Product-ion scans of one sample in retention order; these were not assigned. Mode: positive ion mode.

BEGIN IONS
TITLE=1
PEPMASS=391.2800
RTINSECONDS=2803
95.0894 3
109.1455 2
113.1243 28
123.0862 5
135.0670 4
136.1305 2
137.1543 3
139.1107 3
149.0795 83
150.0841 5
151.1605 2
163.2091 4
167.0578 17
204.2321 3
223.2815 3
251.2923 3
261.0645 18
265.2902 3
279.2054 100
279.9630 3
306.1952 8
307.3250 6
335.3106 32
363.3921 2
372.4366 6
END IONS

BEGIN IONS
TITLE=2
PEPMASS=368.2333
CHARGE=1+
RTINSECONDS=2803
255.2447 6
311.3811 44
312.3157 79
313.1187 4
351.6882 4
353.3845 100
354.1926 4
END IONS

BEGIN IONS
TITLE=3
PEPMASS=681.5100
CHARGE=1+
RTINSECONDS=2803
184.0729 100
185.0766 40
186.0773 33
187.0806 4
END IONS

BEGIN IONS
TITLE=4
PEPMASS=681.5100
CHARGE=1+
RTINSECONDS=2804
184.1490 100
185.0740 47
186.1064 29
187.0613 4
625.6837 2
662.8301 2
663.7518 6
END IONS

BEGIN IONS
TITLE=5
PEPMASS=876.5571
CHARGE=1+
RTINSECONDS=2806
616.8567 26
622.6895 18
641.9559 15
650.7962 51
668.7573 19
682.7263 16
691.0380 30
691.9017 59
693.5929 17
696.8035 51
698.7035 15
743.9177 17
763.9916 45
764.9607 26
765.9631 20
778.9409 21
789.7719 16
801.9839 20
818.9049 44
825.1044 16
841.0621 27
843.0723 39
844.7596 18
846.0042 26
849.0155 19
858.4231 63
859.1327 100
859.9672 38
END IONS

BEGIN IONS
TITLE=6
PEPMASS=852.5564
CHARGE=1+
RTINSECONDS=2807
184.0002 18
336.4161 17
480.7165 15
517.7000 14
565.9512 20
569.5114 13
590.8628 15
640.7704 15
653.1448 27
667.7926 14
678.7010 19
686.7609 20
697.4154 22
698.5646 19
710.8204 13
717.7991 13
737.7769 21
738.7959 18
741.0022 19
749.4480 12
794.7377 18
796.4714 15
816.8533 15
818.9070 33
820.8132 19
832.5687 29
834.9246 100
835.7308 19
END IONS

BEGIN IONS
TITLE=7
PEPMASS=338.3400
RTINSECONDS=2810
81.1104 43
96.0853 62
98.0721 82
99.0701 58
123.0934 35
140.1335 81
198.2218 47
250.2554 48
263.8466 34
319.8269 100
322.1489 64
323.2112 32
END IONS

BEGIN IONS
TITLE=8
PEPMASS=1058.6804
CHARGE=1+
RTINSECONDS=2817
323.3318 16
363.1689 4
554.8125 14
572.7213 100
583.6365 4
605.7844 4
616.8793 4
627.7788 4
700.4149 4
703.5895 3
734.7708 22
809.6924 11
859.8812 3
860.9341 3
865.8239 4
896.0502 6
896.9353 26
939.7722 5
946.2006 4
947.0725 9
949.8816 4
978.1029 3
999.1381 9
1022.5852 4
1024.3179 3
1027.0460 4
1041.0093 33
1042.0841 9
END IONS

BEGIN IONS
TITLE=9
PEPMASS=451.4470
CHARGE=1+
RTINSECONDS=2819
95.1024 14
99.1373 6
109.1192 26
111.1086 16
123.1546 32
125.1499 25
137.1353 13
151.1774 49
153.1718 14
171.1173 7
177.2109 6
181.2150 8
191.2162 13
205.2403 6
207.2599 15
233.2885 7
263.3211 6
265.3235 7
375.4108 7
395.4507 100
END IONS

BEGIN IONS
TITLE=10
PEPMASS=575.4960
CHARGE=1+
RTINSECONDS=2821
309.3721 2
319.3676 2
351.4127 25
422.6616 2
463.5620 100
464.4574 3
501.7118 2
503.7400 6
557.8116 3
560.7222 7
END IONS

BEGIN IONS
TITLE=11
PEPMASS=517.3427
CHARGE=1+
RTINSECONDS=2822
247.2965 2
405.4869 3
419.4056 5
461.4921 9
475.4589 100
498.6592 5
500.5610 3
END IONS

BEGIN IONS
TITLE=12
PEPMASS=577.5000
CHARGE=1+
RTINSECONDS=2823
135.1424 2
220.2714 2
238.2924 5
264.3136 2
266.3214 4
319.3878 3
320.3390 3
339.4114 40
340.4072 59
341.4174 11
351.3824 12
352.3889 15
353.4073 3
423.5182 6
464.5515 100
465.5335 19
502.7171 3
504.6783 6
521.5106 2
558.7226 2
559.6746 8
561.7584 7
562.7593 2
END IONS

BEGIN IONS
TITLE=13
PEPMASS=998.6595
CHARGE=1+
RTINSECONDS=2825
494.7574 22
512.6528 100
547.0822 2
627.7410 7
674.6531 25
702.9967 4
726.7816 2
800.8126 2
803.7971 2
835.8950 2
836.8771 48
858.9224 3
887.0526 6
898.0878 3
941.2461 2
955.1400 2
964.1259 3
981.0072 8
981.9487 4
END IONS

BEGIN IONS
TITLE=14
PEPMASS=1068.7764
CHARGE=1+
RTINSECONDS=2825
99.0439 3
111.0440 3
133.0857 3
155.0700 3
227.2001 93
255.2313 100
283.2627 98
END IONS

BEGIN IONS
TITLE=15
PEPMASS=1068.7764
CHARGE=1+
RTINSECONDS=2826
227.2274 35
255.2465 66
283.2981 100
283.9940 3
387.4200 2
415.4133 3
515.4664 3
1051.4211 6
1052.1240 18
END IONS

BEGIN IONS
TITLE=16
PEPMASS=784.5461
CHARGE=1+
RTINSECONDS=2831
184.1508 17
208.0171 4
445.3731 4
446.4273 3
459.4483 3
470.7686 3
517.7324 2
518.6093 6
519.6053 40
520.5355 2
575.7108 14
599.7013 100
600.3599 6
641.7413 3
642.6538 12
643.7411 85
670.7477 3
672.8053 2
685.7941 3
686.8210 3
697.7043 3
724.8683 5
725.7271 3
739.6033 6
766.2145 3
766.8666 20
767.7615 3
END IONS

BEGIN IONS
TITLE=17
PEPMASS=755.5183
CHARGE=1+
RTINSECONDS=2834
184.1429 59
185.0864 12
265.0634 3
460.7386 4
527.5923 6
555.6492 4
569.7195 12
577.7445 4
583.6534 5
597.6095 3
599.8202 4
601.8478 11
614.7372 7
642.9018 4
643.9872 3
663.6968 21
679.8757 5
681.7042 45
695.6135 5
696.6299 8
697.7147 7
699.7672 4
710.8214 3
723.8962 3
737.1864 8
737.7887 100
738.7705 9
747.0991 5
END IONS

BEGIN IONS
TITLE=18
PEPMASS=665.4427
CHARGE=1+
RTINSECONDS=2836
227.1310 3
347.3941 10
420.6515 5
459.5078 3
474.7203 3
477.0771 3
493.6861 5
496.7377 4
535.7842 4
540.7673 4
541.7081 5
551.6102 3
553.5441 6
590.7101 4
591.6489 11
602.8665 3
605.7559 5
606.9025 9
607.7339 74
608.7094 30
609.6320 100
610.6296 3
620.7060 7
630.8757 3
646.0328 4
646.8849 10
647.7715 37
648.7260 7
END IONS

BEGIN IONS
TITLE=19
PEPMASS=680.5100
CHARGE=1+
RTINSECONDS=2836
184.0730 100
185.0767 28
186.0772 15
END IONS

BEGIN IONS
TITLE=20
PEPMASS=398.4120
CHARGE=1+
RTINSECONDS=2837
97.0646 5
111.1168 2
123.1169 3
132.0523 2
154.8225 2
272.2926 4
282.3147 68
284.3313 8
296.9702 2
298.3558 2
300.3246 9
310.3091 8
315.2621 2
324.3264 7
324.3605 14
338.3777 10
349.9051 2
350.3799 6
354.3728 16
356.3876 21
368.3873 41
380.3872 100
383.1209 4
384.3248 2
END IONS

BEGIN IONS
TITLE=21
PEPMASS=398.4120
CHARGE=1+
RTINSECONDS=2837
97.0548 100
97.9642 30
104.1044 19
271.3384 23
299.3566 25
301.3675 36
323.6766 29
355.7953 69
364.3591 22
369.3737 39
370.3773 57
389.9423 25
END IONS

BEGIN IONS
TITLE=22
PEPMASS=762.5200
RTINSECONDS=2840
155.0099 8
184.0729 100
185.0765 11
186.0775 4
211.0359 4
762.5090 16
END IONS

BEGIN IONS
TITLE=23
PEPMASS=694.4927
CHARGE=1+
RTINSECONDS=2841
95.0857 2
100.1116 3
125.0002 4
184.0729 100
185.0761 5
186.0779 5
227.2009 3
439.2033 4
495.2646 37
551.3270 23
607.3859 3
658.6213 4
END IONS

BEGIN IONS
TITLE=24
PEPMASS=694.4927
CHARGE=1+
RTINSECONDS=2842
184.1411 17
459.2604 2
553.5801 3
579.7912 4
581.6757 3
582.5638 6
607.5572 100
608.5344 3
613.7711 3
631.8525 3
633.8461 4
634.7184 6
635.7176 5
636.7952 6
637.5943 16
638.4901 15
648.8918 4
649.6141 4
658.8366 3
659.7861 3
661.8657 2
676.0210 14
676.8209 21
677.7847 8
END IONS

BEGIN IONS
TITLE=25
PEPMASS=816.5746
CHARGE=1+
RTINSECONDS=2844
184.1627 11
210.2520 74
211.1437 4
283.2817 3
438.0481 2
461.5425 3
534.7134 3
562.6216 4
575.8049 4
607.7005 3
631.8224 56
632.5894 2
662.7079 6
674.8026 3
675.7883 2
688.7239 3
703.9668 3
705.1057 3
729.8263 3
740.9143 3
757.0542 4
758.6923 12
780.8280 16
781.8290 2
782.9075 48
784.9594 3
798.8341 100
799.9218 9
END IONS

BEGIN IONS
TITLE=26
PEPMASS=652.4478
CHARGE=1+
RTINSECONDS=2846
95.0856 3
109.1010 2
184.0728 8
232.1700 4
386.1705 3
439.2047 4
495.2643 100
551.3271 47
607.3878 9
END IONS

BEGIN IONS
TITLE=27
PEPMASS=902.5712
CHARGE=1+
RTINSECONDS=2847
228.2303 24
575.6586 28
604.7085 12
620.8624 12
641.7814 13
648.7525 16
653.7239 15
660.7821 12
694.7537 13
717.8511 37
729.4432 12
732.9312 16
736.8856 13
762.5736 19
789.9178 59
790.9878 31
798.9259 12
804.7825 11
815.8300 15
817.8134 100
842.9290 31
844.8055 25
846.7285 17
869.0072 20
870.8420 12
884.0466 41
884.9398 90
885.9211 23
END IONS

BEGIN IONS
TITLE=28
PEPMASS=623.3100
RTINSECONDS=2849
267.3119 59
322.1167 31
511.2456 3
549.6365 2
563.8409 2
567.4216 22
577.6763 2
604.6841 13
605.7022 31
606.4459 100
END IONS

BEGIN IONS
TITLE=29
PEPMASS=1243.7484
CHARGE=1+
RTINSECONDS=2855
336.1807 9
437.5069 10
606.8713 8
625.4221 9
643.6001 9
667.4985 10
766.9253 13
859.7843 9
923.1652 7
929.9817 15
930.9559 17
965.9994 16
971.8333 17
1040.8621 11
1084.4944 9
1104.4366 13
1116.6970 18
1131.3795 26
1132.1956 24
1142.5914 22
1143.5756 9
1183.5408 20
1185.0864 16
1208.9198 16
1214.5343 9
1226.1649 100
1227.0847 11
1228.0822 14
END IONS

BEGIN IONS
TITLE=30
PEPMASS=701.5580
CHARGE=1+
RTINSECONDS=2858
184.1515 100
641.6881 10
642.6931 6
683.8060 16
END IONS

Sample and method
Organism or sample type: Homo sapiens
Mass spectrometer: LTQ Orbitrap Velos
Method: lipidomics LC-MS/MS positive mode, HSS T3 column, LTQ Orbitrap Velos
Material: primary human airway epithelial cells
Time: 12 h
Treatment: mock infection
Study: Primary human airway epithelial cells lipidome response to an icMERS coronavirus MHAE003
